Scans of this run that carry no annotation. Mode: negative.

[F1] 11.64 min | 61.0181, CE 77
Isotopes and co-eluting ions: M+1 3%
strong (>30%): 61.0181

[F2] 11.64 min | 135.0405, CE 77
strong (>30%): 99.9259
medium (5-30%): 90.0473 91.0505 118.0138 135.0406

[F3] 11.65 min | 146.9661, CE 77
strong (>30%): 61.9885
medium (5-30%): 45.9935 103.0597
weak (<5%): 129.0398

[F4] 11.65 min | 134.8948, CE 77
strong (>30%): 134.8948
medium (5-30%): 99.9259
weak (<5%): 73.0205 90.0473 91.0507 118.0137

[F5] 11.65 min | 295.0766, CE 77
strong (>30%): 136.0439
medium (5-30%): 91.0506 119.0170
weak (<5%): 63.9089

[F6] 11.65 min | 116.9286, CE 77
strong (>30%): 99.9260 116.9287
medium (5-30%): 73.0295
weak (<5%): 54.9216 63.0343 76.8864

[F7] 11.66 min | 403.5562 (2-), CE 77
strong (>30%): 134.0483 190.6840 277.0300 342.9969 352.4800

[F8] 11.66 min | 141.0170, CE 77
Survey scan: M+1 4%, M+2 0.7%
strong (>30%): 59.0139

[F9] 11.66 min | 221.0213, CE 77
strong (>30%): 91.0506 136.0438
medium (5-30%): 61.9886 119.0176 162.0701

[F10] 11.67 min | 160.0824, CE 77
strong (>30%): 98.0630 143.0562 160.0824
medium (5-30%): 70.0403 85.0591 86.9678 117.9294

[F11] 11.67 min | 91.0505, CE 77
strong (>30%): 91.0504
medium (5-30%): 50.0037 67.9446

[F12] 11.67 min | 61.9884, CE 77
strong (>30%): 61.9884
medium (5-30%): 45.9935

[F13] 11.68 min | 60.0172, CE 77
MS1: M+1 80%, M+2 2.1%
strong (>30%): 60.0173

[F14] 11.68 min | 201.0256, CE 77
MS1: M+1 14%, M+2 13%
strong (>30%): 59.0139
medium (5-30%): 157.0361
weak (<5%): 188.8968 201.0241

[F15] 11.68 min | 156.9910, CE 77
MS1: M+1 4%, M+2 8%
strong (>30%): 59.0139
medium (5-30%): 60.9529 112.9219

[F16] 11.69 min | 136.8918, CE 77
strong (>30%): 136.8918
medium (5-30%): 99.9261

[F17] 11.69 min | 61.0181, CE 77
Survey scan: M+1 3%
strong (>30%): 61.0181

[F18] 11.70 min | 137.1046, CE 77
strong (>30%): 99.9259 137.1045

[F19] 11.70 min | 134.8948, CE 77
strong (>30%): 134.8948
medium (5-30%): 99.9259
weak (<5%): 90.0470 91.0506 103.9800

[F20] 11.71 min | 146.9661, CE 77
strong (>30%): 61.9884

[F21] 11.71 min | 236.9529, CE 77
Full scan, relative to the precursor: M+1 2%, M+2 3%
strong (>30%): 99.9259 116.9287
weak (<5%): 60.6896 100.9339 166.4912

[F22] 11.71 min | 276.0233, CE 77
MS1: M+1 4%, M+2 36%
strong (>30%): 50.2301 55.4599 62.6415 84.5964 95.3564 98.0622 168.9935 171.0094

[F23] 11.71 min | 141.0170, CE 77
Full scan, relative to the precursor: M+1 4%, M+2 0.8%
strong (>30%): 59.0139

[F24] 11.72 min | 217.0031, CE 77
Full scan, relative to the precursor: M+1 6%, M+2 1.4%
strong (>30%): 59.0139 174.9929
medium (5-30%): 217.0038

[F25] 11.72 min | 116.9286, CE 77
strong (>30%): 99.9260 116.9287
medium (5-30%): 73.0295
weak (<5%): 99.0091

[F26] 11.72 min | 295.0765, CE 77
strong (>30%): 136.0439
medium (5-30%): 91.0511 124.8786 202.2287

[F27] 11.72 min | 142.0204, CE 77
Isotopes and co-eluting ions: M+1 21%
strong (>30%): 59.0139 60.0172
medium (5-30%): 41.5012 48.8905 58.1993 60.3307 111.3241 113.7787 114.8136

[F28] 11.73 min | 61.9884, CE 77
strong (>30%): 61.9884
medium (5-30%): 45.9935

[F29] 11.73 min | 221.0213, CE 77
strong (>30%): 61.9884 91.0506 136.0436
medium (5-30%): 61.0182 178.9846

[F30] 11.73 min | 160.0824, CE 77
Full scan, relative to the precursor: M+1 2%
strong (>30%): 98.0631 143.0561 160.0826
medium (5-30%): 75.4096 88.6553

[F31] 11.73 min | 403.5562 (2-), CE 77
strong (>30%): 112.3418 131.3919 134.0475 596.9293

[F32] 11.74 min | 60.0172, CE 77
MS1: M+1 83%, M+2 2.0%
strong (>30%): 60.0173
weak (<5%): 59.0140

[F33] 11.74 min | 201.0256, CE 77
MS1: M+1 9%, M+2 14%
strong (>30%): 59.0139
medium (5-30%): 201.0246

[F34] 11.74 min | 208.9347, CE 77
strong (>30%): 52.8294 52.9700 53.0298 66.1906 106.7514 113.0496 172.6001 186.5974

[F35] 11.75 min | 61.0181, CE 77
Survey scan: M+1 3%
strong (>30%): 61.0181

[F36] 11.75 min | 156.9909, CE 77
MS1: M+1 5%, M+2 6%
strong (>30%): 59.0139

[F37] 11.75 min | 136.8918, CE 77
strong (>30%): 136.8920
medium (5-30%): 99.9260

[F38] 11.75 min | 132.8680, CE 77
strong (>30%): 115.0039 132.8681
medium (5-30%): 71.0141

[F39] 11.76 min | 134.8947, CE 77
strong (>30%): 134.8949
medium (5-30%): 99.9259
weak (<5%): 41.0000 70.0310 118.9438

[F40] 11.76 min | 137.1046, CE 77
strong (>30%): 99.9258 137.1045
medium (5-30%): 94.9810 128.1478

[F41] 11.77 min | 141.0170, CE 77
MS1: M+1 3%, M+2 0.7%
strong (>30%): 59.0139

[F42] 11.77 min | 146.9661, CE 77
strong (>30%): 61.9884

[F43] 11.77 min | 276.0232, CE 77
strong (>30%): 111.0720 168.9932 171.0091 176.0585 196.9996

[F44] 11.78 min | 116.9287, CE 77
strong (>30%): 99.9259 116.9287
medium (5-30%): 73.0296
weak (<5%): 48.9806 99.0090

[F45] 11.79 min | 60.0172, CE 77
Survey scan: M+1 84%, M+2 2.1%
strong (>30%): 60.0173

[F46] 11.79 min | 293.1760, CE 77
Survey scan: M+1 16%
strong (>30%): 220.1463 221.1548 236.1048
medium (5-30%): 67.0035 80.9332 199.1255

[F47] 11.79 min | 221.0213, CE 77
strong (>30%): 91.0508 136.0442
medium (5-30%): 111.9426 134.1448

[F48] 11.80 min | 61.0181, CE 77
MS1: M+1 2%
strong (>30%): 61.0181

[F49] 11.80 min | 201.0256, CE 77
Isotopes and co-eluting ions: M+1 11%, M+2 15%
strong (>30%): 59.0139
medium (5-30%): 157.0356 201.0249

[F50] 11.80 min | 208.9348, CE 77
strong (>30%): 55.3154 80.9037 102.7537 136.2415 137.3429 140.3476

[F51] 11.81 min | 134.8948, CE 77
strong (>30%): 134.8949
medium (5-30%): 99.9258
weak (<5%): 43.0621 56.0480 86.9560

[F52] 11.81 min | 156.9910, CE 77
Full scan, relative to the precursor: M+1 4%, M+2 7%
strong (>30%): 59.0139
medium (5-30%): 83.0968 99.8812 115.0660

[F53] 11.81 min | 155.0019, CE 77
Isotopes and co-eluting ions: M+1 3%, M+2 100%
strong (>30%): 67.1209

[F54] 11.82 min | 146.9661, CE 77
strong (>30%): 61.9885

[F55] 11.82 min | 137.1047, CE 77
strong (>30%): 137.1047
medium (5-30%): 43.0366 64.9297 65.9419 94.0123 94.0201 94.9805 99.9262 129.0645

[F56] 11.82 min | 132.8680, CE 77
strong (>30%): 132.8682
medium (5-30%): 41.9901 66.8908 71.0140

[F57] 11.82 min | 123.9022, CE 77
strong (>30%): 123.9025
medium (5-30%): 43.2073 52.8980 77.1787 100.1585

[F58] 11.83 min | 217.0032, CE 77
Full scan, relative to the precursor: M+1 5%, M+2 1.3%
strong (>30%): 59.0139 174.9928
medium (5-30%): 217.0031

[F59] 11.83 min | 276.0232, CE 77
strong (>30%): 168.9934 171.0096
medium (5-30%): 94.9528 97.9620 185.2230

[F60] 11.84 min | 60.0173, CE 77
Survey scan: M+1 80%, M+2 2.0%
strong (>30%): 60.0173

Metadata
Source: Escherichia coli
Acquired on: Thermo Orbitrap Exploris 240
Sample: strain: clinical isolate; material: bacterial cell pellet; time: 2 h; dose: 4x MIC
Dataset: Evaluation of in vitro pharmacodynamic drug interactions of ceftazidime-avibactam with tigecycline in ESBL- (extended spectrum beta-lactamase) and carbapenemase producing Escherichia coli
